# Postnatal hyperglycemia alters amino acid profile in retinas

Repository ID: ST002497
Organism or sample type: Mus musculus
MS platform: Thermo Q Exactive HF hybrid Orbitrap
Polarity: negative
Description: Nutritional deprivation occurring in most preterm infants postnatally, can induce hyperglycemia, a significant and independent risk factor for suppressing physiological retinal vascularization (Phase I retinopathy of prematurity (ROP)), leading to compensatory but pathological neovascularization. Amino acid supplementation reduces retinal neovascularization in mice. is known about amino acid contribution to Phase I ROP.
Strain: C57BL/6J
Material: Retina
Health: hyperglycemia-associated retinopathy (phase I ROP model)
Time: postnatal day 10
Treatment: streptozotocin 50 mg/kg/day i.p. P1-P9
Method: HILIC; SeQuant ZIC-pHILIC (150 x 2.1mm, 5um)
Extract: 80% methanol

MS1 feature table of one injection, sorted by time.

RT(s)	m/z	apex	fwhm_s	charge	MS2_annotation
557	226.0384	2.4e5	24	1
557	189.0395	1.5e5	12	1
561	142.9974	2.3e5	26	1
563	106.0398	1.1e6	13	1
563	107.0351	4.0e5	7	-
563	167.0121	2.8e5	13	1
563	180.1095	1.5e5	10	-
565	180.0212	1.7e5	7	1
567	180.0655	2.1e7	17	1
567	383.1220	2.6e6	15	1
567	190.0928	1.5e6	15	-
567	361.1402	1.0e6	10	1
567	354.0315	8.8e5	14	1
567	372.0932	6.4e5	19	-
567	354.0827	3.7e5	21	-
567	393.1495	2.8e5	14	1
567	586.1786	1.8e5	15	1
568	287.0517	1.1e6	14	1
568	202.0476	6.8e5	26	1
568	111.0188	2.0e5	15	-
570	180.0227	1.5e5	7	1
571	387.1407	2.0e5	13	1
573	135.0286	9.5e6	17	1
577	327.0565	7.3e5	15	1
577	341.1713	2.2e5	12	1
578	206.0661	1.5e5	15	1
579	167.0199	5.3e5	15	1
584	222.0976	1.7e6	15	1
584	133.0131	1.6e5	24	1
584	105.9347	1.6e5	126	-
585	101.0232	6.3e5	15	1
588	245.0426	1.7e6	14	1
593	179.0551	3.5e5	16	1
593	383.1140	3.5e5	13	1
593	307.0667	2.4e5	12	1
596	123.9009	3.2e5	25	-
599	320.0917	3.2e5	14	1
604	215.0320	1.3e6	20	1
605	102.0548	3.0e5	15	1
608	270.9455	7.2e5	15	1
609	165.0394	1.1e6	14	1
609	132.8666	4.0e5	31	-
609	80.9156	3.7e5	17	-
609	134.8638	2.0e5	31	-
611	145.0131	8.3e5	17	1
611	78.9177	3.1e5	14	-
611	174.8278	2.2e5	14	-
611	228.9994	1.9e5	23	-
611	130.9561	1.8e5	14	-
612	96.9685	1.1e7	17	1
612	170.8322	1.2e6	23	1
612	208.9338	1.0e6	17	-
612	227.9991	9.2e5	22	-
612	92.9268	7.5e5	17	-
612	226.0118	7.4e5	19	-
612	168.8352	7.3e5	21	-
612	142.9974	4.8e5	26	-
612	173.0081	4.7e5	21	1
612	326.0644	4.7e5	9	1
612	210.9309	4.2e5	17	-
612	189.0032	3.6e5	15	1
612	290.0878	3.0e5	10	1
612	228.0086	2.4e5	19	-
612	117.0181	1.8e5	15	-
612	330.9185	1.5e5	10	1
614	157.0356	2.5e6	14	1
614	208.9850	8.4e5	23	1
614	193.0125	5.0e5	11	1
614	94.9239	5.0e5	17	-
614	99.0075	4.9e5	41	1
614	242.0334	2.4e5	13	1
615	111.0075	3.5e5	58	1
615	174.8279	1.9e5	9	-
617	226.9957	1.5e7	22	-
617	228.9928	5.2e6	22	1
617	217.0477	1.4e6	14	1
617	146.0447	5.0e5	14	1
618	308.0983	3.2e5	15	1
618	210.9821	2.5e5	25	1
618	197.8070	1.6e5	23	-
619	134.8934	2.8e5	19	-
621	106.0398	3.7e5	21	1
621	115.0025	3.2e5	22	1
625	124.9997	1.1e6	15	1
625	78.9578	1.9e5	14	-
626	181.0708	7.7e5	17	1
626	275.0536	1.6e5	17	1
629	102.0548	3.6e5	17	1
630	123.9008	3.2e5	48	-
630	172.9569	2.3e5	13	-
632	190.0347	1.9e5	50	-
632	172.0717	1.9e5	17	1
632	71.0126	1.7e5	76	-
632	112.9867	1.7e5	54	-
633	195.0501	2.4e6	13	1
633	254.0149	5.7e5	22	1
636	181.0279	4.7e5	21	1
638	165.0393	1.2e6	16	1
638	368.0373	3.3e5	15	1
639	189.0031	2.3e5	15	1
640	538.0827	4.1e5	11	1
642	84.0079	4.4e5	233	-
642	693.1193	3.8e5	12	1
642	424.0328	1.8e5	15	1
643	134.0460	1.5e5	18	1
645	147.0287	4.8e5	28	1
645	209.0294	2.4e5	19	-
645	347.0527	2.3e5	16	-
647	346.0552	1.5e7	18	1
650	88.0537	1.6e5	7	-
651	118.0497	3.7e6	14	1
651	130.0500	7.0e5	16	1
651	123.0602	5.0e5	12	-
651	310.0776	4.4e5	14	1
651	88.0239	2.1e5	7	-
651	142.9974	1.7e5	14	-
651	139.9833	1.6e5	14	-
651	477.1250	1.5e5	14	1
653	318.0954	4.6e6	15	1
653	171.0053	2.0e6	15	1
653	256.0950	4.9e5	15	1
653	197.0211	4.7e5	15	1
653	292.0670	2.0e5	11	-
653	130.0872	2.0e5	8	-
653	99.0075	1.9e5	23	-
654	328.0783	2.2e5	9	1
654	346.0886	1.9e5	11	1
656	165.0181	1.1e7	15	1
656	154.0610	5.1e6	16	1
656	387.1647	1.8e6	11	1
656	121.0282	1.6e6	15	1
656	163.0723	6.6e5	16	-
656	88.0242	4.7e5	11	-
656	152.0430	4.7e5	19	1
657	89.0425	1.2e6	16	1
657	196.0275	2.6e5	22	-
659	88.0391	3.9e7	16	1
659	130.0609	3.2e7	15	1
659	261.1312	2.6e6	12	1	C8H17N6O4-
659	112.0504	1.0e6	16	1
659	392.2010	6.4e5	12	1
659	283.1132	3.5e5	13	1
659	131.0580	2.7e5	15	-
660	106.0398	4.3e5	6	-
662	88.0540	4.4e5	7	-
662	662.1022	1.6e5	19	-
663	341.0510	3.9e5	12	1
663	130.0878	2.8e5	19	-
665	88.0244	4.5e5	15	-
665	367.0514	4.1e5	16	1
665	92.0463	1.6e5	13	-
666	174.0160	1.0e6	26	-
666	175.0658	9.3e5	10	1
666	174.9826	8.5e5	10	1
668	197.0058	1.8e5	11	-
668	385.0622	1.5e5	15	1
669	175.0236	1.2e8	16	1
669	351.0564	1.3e7	13	1
669	87.0075	1.7e6	13	1
669	115.0024	1.2e6	15	1
669	84.0079	3.7e5	27	-
671	79.9561	5.3e5	5	-
671	365.0357	1.9e5	13	-
673	106.0398	4.5e5	6	-
673	337.0773	2.4e5	15	-
675	300.0391	5.6e6	17	1
675	124.0307	1.5e6	8	-
675	250.0207	2.1e5	7	-
675	425.0539	1.7e5	12	-
677	359.0424	5.1e6	12	1
677	123.9809	1.8e6	8	-
677	358.0461	1.1e6	12	-
677	188.0555	6.1e5	15	1
679	124.0311	2.2e6	11	-
679	161.0444	1.1e6	19	1
679	123.9311	3.3e5	11	-
679	249.0914	2.2e5	13	-
681	108.0112	4.9e6	16	1
681	167.9961	2.6e6	17	1
681	123.9812	2.5e6	17	-
681	149.9855	2.2e6	15	1
681	125.0055	1.6e6	19	-
681	93.9718	8.3e5	15	-
681	271.0037	6.9e5	20	1
681	250.0209	3.9e5	12	-
681	152.5335	2.8e5	19	-
681	418.0264	2.8e5	13	-
681	83.4938	2.7e5	15	-
681	248.9503	2.6e5	15	-
681	316.0339	1.5e5	17	-
683	124.0059	2.4e8	19	1
683	249.0215	3.8e7	15	1
683	125.0094	5.1e6	19	-
683	499.0514	4.6e6	13	1
683	306.0761	4.6e6	18	1
683	79.9562	2.3e6	19	-
683	431.0908	1.6e6	15	1
683	624.0663	1.1e6	11	1
683	374.0364	9.8e5	14	1
683	749.0812	5.6e5	13	1
